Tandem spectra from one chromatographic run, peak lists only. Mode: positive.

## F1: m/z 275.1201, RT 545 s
>50%: 153.0171. 10-50%: 147.0446, 154.0182, 157.0642, 171.0786, 172.0861, 211.1065, 213.1285, 215.0721, 239.1062.

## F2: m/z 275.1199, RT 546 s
>50%: 171.0788, 239.1060. 10-50%: 147.0446, 153.0181, 157.0663, 183.1146, 211.1100, 213.1279, 215.0682, 257.1136.

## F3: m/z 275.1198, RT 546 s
>50%: 171.0799, 239.1068. 10-50%: 153.0177, 157.0648, 198.1080, 211.1081, 213.1257, 215.0685, 240.1093, 257.1180.

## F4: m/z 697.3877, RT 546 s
>50%: 331.1907. 10-50%: 203.0715, 257.1176, 275.1266, 313.1798, 332.1928. <10%: 123.1172, 189.0538, 276.1293, 314.1845.

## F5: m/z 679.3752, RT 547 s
>50%: 275.1276, 331.1903. 10-50%: 276.1314, 313.1790, 314.1831, 332.1955. <10%: 123.1190, 189.0545, 203.0697, 257.1174.

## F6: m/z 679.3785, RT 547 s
>50%: 275.1291, 331.1900. 10-50%: 203.0682, 257.1173, 276.1297, 313.1807, 314.1848, 332.1920. <10%: 189.0531, 217.0806.

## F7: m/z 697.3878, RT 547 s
>50%: 331.1903. 10-50%: 203.0702, 275.1282, 313.1797, 332.1954. <10%: 123.1159, 189.0540, 257.1198, 276.1350, 314.1817.

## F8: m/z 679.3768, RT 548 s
>50%: 275.1284, 313.1800, 331.1915. 10-50%: 203.0699, 257.1161, 276.1311, 314.1850, 332.1947. <10%: 123.1156, 189.0547.

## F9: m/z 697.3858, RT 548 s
>50%: 331.1910. 10-50%: 203.0716, 257.1142, 275.1263, 313.1805, 332.1946. <10%: 123.1170, 189.0561, 215.0675, 314.1902.

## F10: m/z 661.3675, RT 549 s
>50%: 275.1288. 10-50%: 276.1299, 313.1787, 314.1831, 331.1934. <10%: 257.1188, 315.1837, 332.1971.

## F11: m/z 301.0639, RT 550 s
>50%: 183.0295, 286.0469. 10-50%: 147.0452, 153.0183, 168.0046, 181.0136, 287.0452, 299.0674. <10%: 186.0198, 241.1602.

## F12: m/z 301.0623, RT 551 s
>50%: 183.0301, 286.0512. 10-50%: 121.0627, 147.0472, 153.0187, 168.0069, 181.0269, 183.1422, 288.0652, 299.0533.

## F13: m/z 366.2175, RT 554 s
>50%: 159.0805, 203.0706, 257.1175. 10-50%: 189.0563, 201.0539, 213.1294, 215.0724, 239.1042, 243.1026, 275.1295.

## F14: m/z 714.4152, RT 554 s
>50%: 331.1905. 10-50%: 275.1271, 313.1795, 332.1975. <10%: 189.0537, 203.0674, 257.1180, 314.1943, 366.2236, 368.2419.

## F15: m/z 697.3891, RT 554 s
>50%: 331.1909. 10-50%: 203.0701, 257.1168, 275.1288, 313.1809, 332.1942. <10%: 189.0549, 276.1274, 285.1465, 314.1833.

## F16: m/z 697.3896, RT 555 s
>50%: 331.1909. 10-50%: 203.0694, 257.1157, 275.1282, 313.1794, 332.1974. <10%: 123.1157, 189.0548, 276.1306, 314.1832.

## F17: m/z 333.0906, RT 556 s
>50%: 197.0452. 10-50%: 145.0648, 157.0678, 159.0795, 171.0798, 185.0961, 203.0696, 213.1286, 239.1094, 257.1181.

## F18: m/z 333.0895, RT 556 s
>50%: 197.0450. 10-50%: 159.0815, 163.0375, 182.0217, 213.1256. <10%: 145.0664, 171.0807, 198.0469, 239.1046, 257.1167.

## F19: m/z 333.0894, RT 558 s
>50%: 197.0448. 10-50%: 163.0395, 182.0203. <10%: 164.0099, 183.0277, 198.0486.

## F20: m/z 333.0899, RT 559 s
>50%: 197.0444. 10-50%: 163.0385, 198.0472. <10%: 182.0208, 183.0273.

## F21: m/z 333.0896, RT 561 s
>50%: 197.0447. 10-50%: 163.0393, 198.0481. <10%: 136.0145, 164.0096, 182.0210, 183.0285.

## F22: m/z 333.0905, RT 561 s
>50%: 197.0450. 10-50%: 163.0392, 182.0206, 198.0480. <10%: 164.0102, 333.0951.

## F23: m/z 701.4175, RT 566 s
>50%: 315.1957, 333.2065. 10-50%: 189.0541, 259.1361, 316.2048, 334.2117. <10%: 177.0494, 191.0737, 203.0716, 335.2178.

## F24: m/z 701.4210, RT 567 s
>50%: 315.1965, 333.2068. 10-50%: 189.0579, 203.0727, 316.2136, 334.2083. <10%: 191.0672, 259.1362, 317.1966, 351.2252.

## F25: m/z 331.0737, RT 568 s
>50%: 145.0645, 159.0805, 197.0462, 203.0708, 315.0514. 10-50%: 185.0579, 189.0513, 229.1250, 270.0520, 316.0597.

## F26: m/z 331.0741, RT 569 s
>50%: 145.0630, 159.0814, 197.0439, 203.0700, 315.0491, 316.0548. 10-50%: 69.0694, 189.0527, 231.1759, 270.0520.

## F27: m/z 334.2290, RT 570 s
>50%: 145.0649, 175.1095, 197.0451, 231.1751. 10-50%: 104.0696, 159.0803, 161.0949, 203.0713, 229.1249, 245.1134.

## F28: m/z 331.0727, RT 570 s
>50%: 145.0657, 159.0781, 197.0446. 10-50%: 175.1086, 189.0519, 197.0911, 229.1241, 245.1174, 315.0529, 316.0543.

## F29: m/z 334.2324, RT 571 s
>50%: 104.0706, 159.0793, 175.1115, 197.0462, 229.1214, 231.1785. 10-50%: 145.0628, 161.1001, 203.0678, 239.1450.

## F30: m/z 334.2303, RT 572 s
>50%: 104.0697, 175.1121, 197.0450, 229.1226, 231.1741. 10-50%: 87.0463, 159.0802, 161.0943, 239.1431, 245.1162.

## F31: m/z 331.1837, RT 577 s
>50%: 159.0795, 197.0434, 316.0612. 10-50%: 171.0780, 187.0769, 203.0743, 213.1258, 270.0558, 298.0466, 313.1792.

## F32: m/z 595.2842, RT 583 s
>50%: 271.1344. 10-50%: 227.1445, 253.1235, 272.1383, 289.1442. <10%: 85.0633, 191.0718, 290.1464, 541.2575, 577.2810.

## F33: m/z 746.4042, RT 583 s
>50%: 331.1897, 347.1884. 10-50%: 271.1318, 275.1259, 289.1441, 332.1920, 348.1884, 382.2255. <10%: 203.0692, 313.1796.

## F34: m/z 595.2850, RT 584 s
>50%: 271.1336. 10-50%: 227.1437, 272.1382, 289.1410, 541.2503. <10%: 85.0654, 191.0698, 290.1525, 541.3033, 559.2721.

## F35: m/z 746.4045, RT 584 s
>50%: 331.1921, 347.1851. 10-50%: 271.1326, 289.1467, 313.1761, 329.1733, 332.1973, 348.1885, 382.2199. <10%: 257.1222.

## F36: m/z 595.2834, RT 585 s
>50%: 271.1329. 10-50%: 227.1428, 272.1348, 289.1426. <10%: 85.0640, 191.0721, 203.0641, 253.1255, 523.2419, 541.2532.

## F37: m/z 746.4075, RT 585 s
>50%: 331.1922, 347.1857. 10-50%: 271.1336, 289.1483, 329.1752, 332.1939, 348.1908, 382.2238. <10%: 257.1173, 313.1814.

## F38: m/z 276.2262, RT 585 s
>50%: 175.1105. 10-50%: 149.0976, 161.0981, 171.0783, 171.1096, 176.1138, 189.1247, 213.1253, 231.1794, 239.1036.

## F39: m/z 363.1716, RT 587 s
>50%: 229.0888, 248.1031. 10-50%: 183.0780, 230.0907, 231.0935, 247.0998, 249.1105, 311.1693, 313.1400, 329.1979.

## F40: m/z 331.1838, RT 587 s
>50%: 316.0577. 10-50%: 317.0625. <10%: 145.0636, 159.0794, 171.0825, 185.0985, 199.1143, 203.0679, 257.1214, 271.1326.

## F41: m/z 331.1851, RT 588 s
>50%: 316.0577. 10-50%: 159.0802, 317.0618. <10%: 145.0637, 171.0834, 197.0467, 199.1119, 213.1287, 257.1256, 271.1335.

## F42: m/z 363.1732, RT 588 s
>50%: 229.0869, 248.1041. 10-50%: 183.0778, 199.0725, 211.0762, 230.0982, 247.1003, 311.1633, 313.1429, 329.1766.

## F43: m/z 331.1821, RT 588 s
>50%: 316.0580. 10-50%: 159.0820, 185.0970, 213.1305, 257.1150, 317.0599. <10%: 69.0695, 145.0646, 157.0656, 271.1370.

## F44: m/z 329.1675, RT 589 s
>50%: 316.0579. 10-50%: 159.0891, 171.0815, 185.0967, 199.1111, 213.1252, 257.1172. <10%: 145.0661, 239.1048, 271.1301.

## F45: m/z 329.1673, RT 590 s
>50%: 316.0576. 10-50%: 145.0685, 159.0775, 171.0775, 199.1122, 203.0686, 213.1262, 257.1182, 271.1291, 317.0617.

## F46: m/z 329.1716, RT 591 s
>50%: 316.0603. 10-50%: 145.0639, 159.0832, 171.0804, 185.0954, 199.1133, 213.1281, 239.1079, 257.1143, 271.1331.

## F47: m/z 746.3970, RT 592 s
>50%: 271.1336, 289.1445, 382.2222. 10-50%: 189.0542, 203.0716, 227.1426, 259.1375, 272.1327, 331.1875, 383.2272.

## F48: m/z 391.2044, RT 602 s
>50%: 269.1900, 313.1790. 10-50%: 199.1087, 213.1255, 255.1377, 270.1892, 271.1341, 295.1652, 314.1844, 331.1946.

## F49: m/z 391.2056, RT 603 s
>50%: 269.1897, 313.1780. 10-50%: 191.0681, 199.1124, 213.1307, 255.1356, 271.1359, 314.1800, 331.1909, 332.1953.

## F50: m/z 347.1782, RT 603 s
>50%: 267.1750. 10-50%: 211.1102, 225.1269, 253.1268, 255.0992, 257.1140, 271.1342, 283.1401, 313.1824, 329.1679.

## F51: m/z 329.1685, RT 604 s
>50%: 199.1089, 211.1115, 223.1114, 225.1253, 227.1067, 239.1067, 253.1232, 267.1743. 10-50%: 159.0764, 241.1207.

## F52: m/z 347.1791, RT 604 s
>50%: 267.1743. 10-50%: 211.1174, 225.1288, 227.1083, 251.1411, 253.1232, 255.1037, 283.1309, 293.1530, 311.1649.

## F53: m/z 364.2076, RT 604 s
>50%: 253.1212, 267.1718, 329.1737. 10-50%: 251.1419, 268.1735, 283.1310, 293.1560, 311.1678, 330.1762, 347.1861.

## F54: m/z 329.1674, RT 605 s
>50%: 197.0956, 211.1113, 223.1116, 225.1272, 227.1058, 239.1066, 253.1217, 267.1743. 10-50%: 212.1175, 239.1436.

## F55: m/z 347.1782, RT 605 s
>50%: 253.1224, 267.1738. 10-50%: 211.1133, 225.1286, 239.1037, 255.1017, 269.1196, 283.1323, 311.1637, 329.1746.

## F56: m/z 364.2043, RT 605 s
>50%: 267.1748, 311.1679, 329.1748. 10-50%: 237.0961, 253.1297, 269.1141, 283.1386, 293.1528, 330.1779, 347.1885.

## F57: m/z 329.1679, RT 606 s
>50%: 197.0954, 199.1124, 211.1104, 225.1263, 267.1736. 10-50%: 209.0977, 223.1097, 227.1062, 239.1094, 253.1231.

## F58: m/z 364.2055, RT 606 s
>50%: 267.1744, 311.1640, 329.1780. 10-50%: 227.1006, 253.1230, 268.1751, 269.1483, 283.1339, 293.1618, 347.1852.

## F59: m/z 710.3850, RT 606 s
>50%: 329.1774, 347.1864. 10-50%: 330.1820, 348.1912. <10%: 331.2119, 332.2128, 349.1974, 350.1791, 364.2184, 437.3759.

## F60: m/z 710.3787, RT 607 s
>50%: 329.1750, 347.1858. 10-50%: 330.1811, 348.1955, 364.2177. <10%: 311.0964, 330.3806, 331.2020, 331.2418, 349.2241.

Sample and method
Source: Eremophila virens
Instrument: micrOTOF-Q II
Phylogenetic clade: h14
Material: leaf extract
Setting: eremean
Title: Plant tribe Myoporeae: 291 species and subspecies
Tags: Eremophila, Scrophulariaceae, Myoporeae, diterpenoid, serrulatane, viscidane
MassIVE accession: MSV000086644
